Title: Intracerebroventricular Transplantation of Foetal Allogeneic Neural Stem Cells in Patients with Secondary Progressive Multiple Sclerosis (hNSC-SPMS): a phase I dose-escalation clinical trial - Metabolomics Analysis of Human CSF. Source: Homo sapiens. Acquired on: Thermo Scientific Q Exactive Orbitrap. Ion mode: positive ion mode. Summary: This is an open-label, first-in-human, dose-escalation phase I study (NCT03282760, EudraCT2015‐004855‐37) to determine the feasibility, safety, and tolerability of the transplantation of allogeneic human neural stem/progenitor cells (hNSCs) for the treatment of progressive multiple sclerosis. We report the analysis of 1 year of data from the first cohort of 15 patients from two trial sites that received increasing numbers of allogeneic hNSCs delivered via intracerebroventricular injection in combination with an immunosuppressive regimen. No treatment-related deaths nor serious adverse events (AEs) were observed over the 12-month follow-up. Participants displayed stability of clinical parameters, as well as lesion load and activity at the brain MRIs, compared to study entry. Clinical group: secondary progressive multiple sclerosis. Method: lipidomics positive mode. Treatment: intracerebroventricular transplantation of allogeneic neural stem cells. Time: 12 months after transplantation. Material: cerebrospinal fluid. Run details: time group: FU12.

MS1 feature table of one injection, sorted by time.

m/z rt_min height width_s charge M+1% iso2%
472.9396 0.38 2.5e5 6 - - -
554.9422 0.38 2.5e5 5 - - -
500.9916 0.38 2.4e5 7 - - -
254.9826 0.38 2.3e5 10 - - -
222.1463 0.38 2.1e5 5 - - -
582.9945 0.38 2.1e5 6 - - -
530.8720 0.38 2.0e5 5 - - -
530.8983 0.38 2.0e5 4 - - -
808.9385 0.38 1.9e5 6 - - -
418.9885 0.38 1.9e5 7 - - -
184.9772 0.38 1.9e5 6 - - -
286.8598 0.38 1.9e5 6 - - -
805.0419 0.38 1.8e5 7 - - -
322.9701 0.38 1.6e5 6 - - -
612.9006 0.38 1.6e5 4 - - -
244.8706 0.38 1.6e5 5 - - -
664.9975 0.38 1.5e5 7 - - -
636.9448 0.38 1.3e5 7 - - -
228.0214 0.38 1.3e5 9 - - -
310.9045 0.38 1.3e5 5 - - -
576.1051 0.40 1.5e5 14 - - -
304.9620 0.40 1.0e5 9 - - -
277.1769 0.40 1.0e5 20 - - -
334.2348 0.42 1.9e5 5 - - -
441.2242 0.42 1.8e5 7 - - -
341.0335 0.42 1.8e5 5 - - -
399.1774 0.42 1.7e5 9 - - -
423.2135 0.42 1.4e5 6 - - -
352.9679 0.42 1.3e5 9 - - -
236.1617 0.42 1.3e5 5 - - -
286.9963 0.42 1.3e5 40 - - -
287.0168 0.42 1.2e5 5 - - -
489.2244 0.42 8.0e4 5 - - -
298.1776 0.44 1.0e5 5 - - -
562.1287 0.44 8.2e4 11 - - -
204.9932 0.44 7.7e4 45 - - -
302.9738 0.44 6.8e4 33 - - -
236.9979 0.44 5.5e4 6 - - -
451.0021 0.44 4.8e4 18 - - -
598.9767 0.47 8.6e4 11 - - -
330.9565 0.47 3.8e4 13 - - -
147.1126 0.47 3.5e4 15 - - -
228.1956 0.49 2.4e5 9 - - -
501.0861 0.49 2.4e5 21 1 39 37
870.3755 0.49 2.2e5 4 - - -
295.1173 0.49 2.0e5 5 - - -
657.0182 0.49 1.8e5 17 1 33 -
590.9927 0.49 1.4e5 20 - - -
206.0273 0.49 9.6e4 47 - - -
427.0675 0.49 8.3e4 8 - - -
821.0230 0.49 7.2e4 11 - - -
754.9971 0.49 6.7e4 9 - - -
163.0752 0.49 6.6e4 6 - - -
446.2528 0.49 6.4e4 5 - - -
680.9793 0.49 5.6e4 15 - - -
762.9820 0.49 5.3e4 10 - - -
281.9517 0.49 4.7e4 41 - - -
844.9846 0.49 4.5e4 6 - - -
297.0064 0.49 4.3e4 11 - - -
507.0941 0.49 4.1e4 15 - - -
193.1585 0.49 3.8e4 8 - - -
165.0007 0.49 3.4e4 27 - - -
836.9997 0.49 3.3e4 8 - - -
288.0301 0.49 2.7e4 32 - - -
529.2906 0.51 1.8e5 6 - - -
739.0207 0.51 1.2e5 14 1 43 -
577.1024 0.51 1.2e5 14 1 36 -
672.9953 0.51 8.4e4 17 - - -
180.9782 0.51 7.4e4 64 - - -
707.1679 0.51 6.4e4 9 - - -
488.2998 0.51 5.9e4 6 - - -
515.2749 0.51 5.1e4 6 - - -
255.1565 0.51 5.1e4 9 - - -
543.3066 0.51 5.0e4 5 - - -
611.1662 0.51 4.1e4 38 - - -
593.1573 0.51 4.0e4 36 - - -
696.9554 0.51 3.2e4 13 - - -
575.0157 0.53 2.5e5 20 1 26 -
171.1490 0.53 2.0e5 8 - - -
508.9899 0.53 2.0e5 25 1 17 -
649.1232 0.53 1.6e5 14 1 58 53
399.3466 0.53 1.6e5 13 1 23 -
420.3314 0.53 1.6e5 15 - - -
359.2400 0.53 1.6e5 8 - - -
425.2868 0.53 1.5e5 8 - - -
704.2110 0.53 1.3e5 28 1 48 23
173.1284 0.53 1.1e5 23 - - -
271.2263 0.53 9.0e4 22 - - -
535.0014 0.53 7.2e4 14 - - -
169.1334 0.53 6.2e4 15 - - -
371.3155 0.53 5.9e4 27 - - -
335.1249 0.53 5.9e4 22 - - -
183.0114 0.53 5.9e4 44 - - -
776.2308 0.53 5.8e4 8 - - -
632.1907 0.53 5.6e4 44 - - -
393.2977 0.53 5.6e4 10 - - -
301.1406 0.53 4.6e4 18 - - -
187.1439 0.53 4.5e4 28 - - -
185.1283 0.53 4.1e4 19 - - -
743.2384 0.53 4.0e4 15 - - -
429.2393 0.53 3.9e4 6 - - -
778.2301 0.53 3.6e4 8 - - -
225.1596 0.53 3.5e4 39 - - -
285.2059 0.53 3.4e4 12 - - -
192.1593 0.53 3.3e4 12 - - -
237.1847 0.53 3.2e4 27 - - -
195.0875 0.53 3.0e4 39 - - -
269.2109 0.55 1.1e5 23 - - -
392.2871 0.55 9.6e4 17 - - -
353.0695 0.55 9.6e4 8 - - -
251.2002 0.55 8.9e4 23 - - -
206.1750 0.55 8.2e4 14 - - -
313.2734 0.55 7.1e4 14 - - -
222.0050 0.55 6.9e4 62 - - -
279.2317 0.55 6.4e4 60 - - -
262.1774 0.55 5.3e4 11 - - -
293.2088 0.55 5.1e4 10 - - -
155.1177 0.55 4.8e4 20 - - -
283.2627 0.55 4.7e4 24 - - -
192.1381 0.55 4.7e4 5 - - -
148.1331 0.55 4.6e4 23 - - -
319.2239 0.55 4.2e4 13 - - -
411.3831 0.55 4.0e4 9 - - -
403.3054 0.55 3.9e4 24 - - -
171.1127 0.55 3.9e4 28 - - -
158.1175 0.55 3.8e4 41 - - -
763.1793 0.55 3.8e4 26 - - -
419.3153 0.55 3.8e4 17 - - -
253.2161 0.55 3.5e4 12 - - -
211.1439 0.55 3.4e4 39 - - -
265.1781 0.55 2.8e4 6 - - -
235.2055 0.55 2.6e4 10 - - -
241.1406 0.57 7.8e4 6 - - -
154.0974 0.57 4.0e4 40 - - -
267.1953 0.57 3.7e4 18 - - -
197.1284 0.57 2.7e4 9 - - -
257.2663 0.57 2.6e4 5 - - -
426.9869 0.59 1.8e5 33 1 11 -
249.0014 0.59 1.3e5 45 - - -
336.2504 0.59 2.7e4 6 - - -
157.0970 0.59 2.6e4 10 - - -
452.9978 0.61 8.3e4 27 - - -
341.0504 0.61 6.6e4 9 - - -
225.1483 0.61 6.0e4 9 - - -
241.0358 0.61 5.5e4 71 - - -
360.9581 0.61 4.8e4 40 - - -
487.2796 0.61 3.8e4 6 - - -
429.0467 0.64 2.3e5 8 1 30 20
288.9918 0.64 1.4e5 36 - - -
340.0535 0.64 8.8e4 9 - - -
361.0358 0.64 6.2e4 8 - - -
370.9951 0.64 5.3e4 27 - - -
363.9548 0.64 5.0e4 45 - - -
457.1982 0.64 3.4e4 6 - - -
505.1983 0.64 3.2e4 9 - - -
416.1271 0.64 2.8e4 6 - - -
369.2619 0.66 3.7e4 19 - - -
435.0550 0.66 2.9e4 5 - - -
265.0528 0.68 2.1e5 8 - - -
331.1879 0.68 8.8e4 6 - - -
279.0298 0.68 6.6e4 8 - - -
361.0238 0.68 5.1e4 8 - - -
276.1933 0.68 3.8e4 6 - - -
367.0410 0.68 3.5e4 5 - - -
345.0465 0.70 1.2e5 8 1 31 -
339.0423 0.70 9.0e4 8 - - -
367.0284 0.70 5.1e4 5 - - -
553.0211 0.70 3.7e4 31 - - -
350.2088 0.70 2.2e4 9 - - -
221.1171 0.72 4.4e4 8 - - -
294.2425 0.72 4.3e4 26 - - -
289.9933 0.72 2.3e4 20 - - -
209.1533 0.74 5.0e4 11 - - -
362.9567 0.74 3.2e4 37 - - -
151.0240 0.74 2.4e4 20 - - -
292.2266 0.74 2.4e4 22 - - -
220.9710 0.74 2.3e4 28 - - -
271.0479 0.76 2.5e5 6 - - -
317.0893 0.76 2.5e5 6 - - -
397.0829 0.76 2.4e5 6 1 35 -
229.0187 0.76 2.2e5 6 - - -
249.0574 0.76 2.2e5 8 - - -
230.0004 0.76 2.0e5 6 - - -
333.1183 0.76 2.0e5 6 - - -
266.0691 0.76 1.9e5 6 - - -
250.0554 0.76 1.8e5 8 - - -
209.0114 0.76 1.7e5 6 - - -
251.0366 0.76 1.6e5 8 - - -
284.1206 0.76 1.5e5 8 - - -
137.7189 0.76 1.4e5 5 - - -
230.9980 0.76 1.4e5 8 - - -
230.9805 0.76 1.4e5 6 - - -
334.1158 0.76 1.3e5 5 - - -
329.1261 0.76 1.3e5 9 - - -
331.1053 0.76 1.3e5 9 - - -
252.0347 0.76 1.2e5 6 - - -
166.0514 0.76 1.1e5 76 - - -
285.1171 0.76 1.1e5 9 - - -
375.0300 0.76 1.1e5 5 - - -
210.9905 0.76 1.1e5 6 - - -
338.1081 0.76 1.0e5 8 - - -
302.0571 0.76 1.0e5 8 - - -
265.0894 0.76 9.4e4 8 - - -
253.9962 0.76 9.0e4 6 - - -
253.0159 0.76 9.0e4 10 - - -
266.0867 0.76 7.9e4 8 - - -
268.9785 0.76 7.5e4 8 - - -
441.0466 0.76 7.3e4 5 - - -
287.0966 0.76 7.3e4 6 - - -
359.1186 0.76 7.1e4 8 - - -
286.0989 0.76 7.1e4 9 - - -
192.9794 0.76 7.0e4 6 - - -
254.0139 0.76 6.9e4 5 - - -
419.0647 0.76 6.7e4 6 - - -
208.0312 0.76 6.3e4 8 - - -
288.0786 0.76 5.4e4 6 - - -
270.0677 0.76 5.0e4 6 - - -
209.0286 0.76 4.9e4 8 - - -
419.0773 0.76 4.9e4 6 - - -
413.0604 0.76 4.8e4 5 - - -
284.0293 0.76 4.7e4 8 - - -
558.1710 0.76 4.3e4 62 - - -
289.0758 0.76 3.7e4 6 - - -
390.0170 0.76 3.6e4 32 - - -
206.0773 0.78 6.3e4 52 - - -
568.9987 0.78 3.8e4 31 - - -
540.1469 0.78 2.5e4 13 - - -
295.1173 0.80 2.3e5 8 - - -
529.2907 0.80 1.5e5 9 1 25 -
596.2236 0.80 3.2e4 35 - - -
145.1334 0.80 2.9e4 12 - - -
543.3063 0.80 2.9e4 8 - - -
483.1539 0.80 2.1e4 26 - - -
846.4405 0.83 1.9e5 6 1 57 -
519.1965 0.83 1.7e5 8 1 34 -
135.0802 0.83 1.6e5 8 - - -
446.2531 0.83 1.5e5 9 1 30 -
488.3000 0.83 1.3e5 10 1 28 -
516.3318 0.83 9.2e4 9 - - -
404.9928 0.83 9.0e4 50 - - -
490.2797 0.83 8.6e4 10 - - -
455.2531 0.83 8.1e4 6 - - -
504.2956 0.83 6.3e4 8 - - -
255.1945 0.83 4.3e4 24 - - -
515.2743 0.83 4.1e4 6 - - -
133.0648 0.83 4.0e4 6 - - -
391.0124 0.83 3.6e4 29 - - -
183.0978 0.83 2.9e4 35 - - -
185.0590 0.83 2.5e4 21 - - -
146.1174 0.83 2.5e4 32 - - -
595.0097 0.85 3.0e4 15 - - -
472.9756 0.85 2.8e4 8 - - -
671.2439 0.85 2.3e4 17 - - -
167.0484 0.87 1.3e5 59 - - -
183.0614 0.87 1.2e5 60 - - -
203.0931 0.87 2.8e4 28 - - -
420.9699 0.87 2.4e4 21 - - -
267.1221 0.87 2.3e4 5 - - -
471.0183 0.89 6.4e4 35 1 37 -
513.0064 0.89 4.9e4 32 - - -
199.0389 0.89 4.0e4 56 - - -
249.1847 0.89 3.9e4 8 - - -
307.0625 0.89 2.8e4 21 - - -
446.9804 0.89 2.2e4 17 - - -
156.1020 0.89 2.0e4 18 - - -
157.0971 0.89 1.9e4 18 - - -
414.2695 0.89 1.7e4 6 - - -
142.0349 0.91 2.3e5 61 1 13 -
431.0037 0.91 5.6e4 33 - - -
160.0454 0.91 5.4e4 37 - - -
350.0016 0.91 2.4e4 19 - - -
502.0863 0.91 2.4e4 16 - - -
369.0668 0.91 2.1e4 16 - - -
173.0783 0.91 1.9e4 21 - - -
158.0124 0.93 1.2e5 59 - - -
198.9889 0.93 5.5e4 42 - - -
353.0694 0.93 4.8e4 8 - - -
431.3149 0.93 2.8e4 5 - - -
486.9953 0.95 5.4e4 35 - - -
200.2008 0.95 4.3e4 7 - - -
364.9788 0.95 2.6e4 21 - - -
318.2403 0.98 9.6e4 17 1 20 -
486.0947 0.98 6.2e4 7 - - -
144.0324 0.98 3.9e4 37 - - -
397.1413 0.98 3.4e4 16 - - -
427.0886 0.98 3.3e4 10 - - -
330.9737 0.98 2.0e4 14 - - -
473.0164 0.98 1.7e4 9 - - -
301.1409 1.00 1.7e5 8 1 17 -
379.1304 1.00 3.0e4 17 - - -
354.3112 1.00 2.9e4 12 - - -
334.2142 1.00 2.1e4 8 - - -
348.0388 1.02 3.3e4 40 - - -
300.0239 1.02 2.5e4 18 - - -
176.0231 1.02 1.7e4 8 - - -
505.1985 1.04 3.1e4 16 - - -
341.0008 1.04 2.2e4 16 - - -
505.0859 1.04 2.1e4 9 - - -
642.2102 1.04 1.9e4 9 - - -
364.0162 1.04 1.8e4 9 - - -
413.0728 1.06 2.7e5 8 1 26 19
429.0471 1.06 9.0e4 12 - - -
349.0005 1.06 7.5e4 33 - - -
179.0763 1.06 6.5e4 27 - - -
221.0869 1.06 3.9e4 35 - - -
263.1339 1.06 3.4e4 21 - - -
457.1985 1.06 2.9e4 13 - - -
368.0715 1.06 2.7e4 19 - - -
262.1496 1.06 2.2e4 17 - - -
431.0444 1.06 2.1e4 8 - - -
487.0918 1.08 2.2e5 8 1 39 23
297.2036 1.08 1.3e5 5 - - -
503.0656 1.08 1.3e5 7 1 31 -
389.0152 1.08 1.1e5 57 - - -
483.2714 1.08 7.0e4 39 - - -
244.1030 1.08 6.3e4 60 - - -
465.1097 1.08 4.4e4 6 - - -
202.0559 1.08 4.0e4 37 - - -
448.0998 1.08 3.7e4 10 - - -
487.2802 1.08 3.6e4 12 - - -
286.0785 1.08 2.9e4 16 - - -
471.2140 1.08 2.9e4 14 - - -
439.1876 1.08 2.7e4 9 - - -
347.0046 1.08 2.5e4 21 - - -
381.1668 1.08 2.5e4 14 - - -
361.1021 1.08 2.4e4 17 - - -
416.0366 1.08 2.3e4 9 - - -
360.0566 1.08 1.9e4 7 - - -
442.2280 1.08 1.9e4 13 - - -
331.1880 1.11 6.5e4 5 - - -
385.1194 1.11 5.7e4 8 - - -
407.1013 1.11 3.8e4 9 - - -
184.0567 1.11 3.1e4 35 - - -
200.9966 1.11 2.2e4 18 - - -
146.1539 1.11 1.7e4 14 - - -
367.2453 1.13 4.0e4 46 - - -
406.2923 1.13 3.0e4 13 - - -
182.0663 1.13 2.3e4 17 - - -
218.1066 1.13 2.3e4 17 - - -
485.2727 1.13 2.2e4 13 - - -
327.2527 1.15 7.8e4 25 - - -
221.1173 1.15 6.4e4 10 - - -
264.1716 1.15 2.5e4 16 - - -
329.1261 1.19 2.6e5 10 - - -
254.0139 1.19 2.4e5 9 - - -
192.9794 1.19 2.3e5 7 - - -
270.0675 1.19 1.6e5 7 - - -
398.0834 1.19 1.5e5 6 - - -
340.0707 1.19 1.4e5 13 - - -
396.0695 1.19 1.1e5 5 - - -
399.0801 1.19 1.0e5 7 - - -
234.0068 1.19 1.0e5 6 - - -
271.0652 1.19 9.2e4 7 - - -
327.0556 1.19 8.8e4 7 - - -
419.0647 1.19 7.3e4 10 - - -
231.9800 1.19 7.3e4 5 - - -
235.1178 1.19 7.0e4 6 - - -
390.2974 1.19 5.7e4 34 - - -
258.9972 1.19 4.3e4 21 - - -
239.1488 1.19 3.9e4 24 - - -
286.0987 1.21 2.7e5 7 - - -
357.1394 1.21 2.7e5 6 - - -
208.0310 1.21 2.7e5 6 - - -
140.0017 1.21 2.6e5 83 - - -
194.0297 1.21 2.6e5 5 - - -
266.9976 1.21 2.6e5 6 - - -
212.0805 1.21 2.6e5 6 - - -
267.0341 1.21 2.5e5 5 - - -
285.0267 1.21 2.5e5 6 - - -
253.0159 1.21 2.4e5 7 - - -
303.0549 1.21 2.4e5 6 - - -
253.9962 1.21 2.3e5 6 - - -
343.0890 1.21 2.3e5 7 - - -
288.0781 1.21 2.1e5 7 - - -
308.0252 1.21 2.0e5 6 - - -
251.0030 1.21 2.0e5 6 - - -
265.0891 1.21 2.0e5 6 - - -
153.0207 1.21 2.0e5 5 - - -
170.0341 1.21 2.0e5 6 - - -
177.1251 1.21 1.9e5 6 - - -
266.0865 1.21 1.8e5 7 - - -
193.0501 1.21 1.8e5 5 - - -
171.0313 1.21 1.4e5 5 - - -
268.0883 1.21 1.4e5 7 - - -
433.0621 1.21 1.3e5 6 - - -
449.0501 1.21 1.2e5 5 - - -
210.0106 1.21 1.2e5 5 - - -
247.0116 1.21 1.2e5 10 - - -
289.0757 1.21 1.2e5 7 - - -
669.2203 1.21 1.1e5 57 - - -
194.0473 1.21 9.2e4 7 - - -
298.2739 1.21 9.2e4 7 - - -
125.0999 1.21 9.1e4 5 - - -
523.0963 1.21 9.0e4 5 - - -
272.0476 1.21 8.7e4 6 - - -
356.3266 1.21 8.3e4 6 - - -
134.6391 1.21 8.2e4 6 - - -
438.6121 1.21 8.1e4 6 - - -
208.0397 1.21 8.1e4 6 - - -
176.9847 1.21 8.0e4 6 - - -
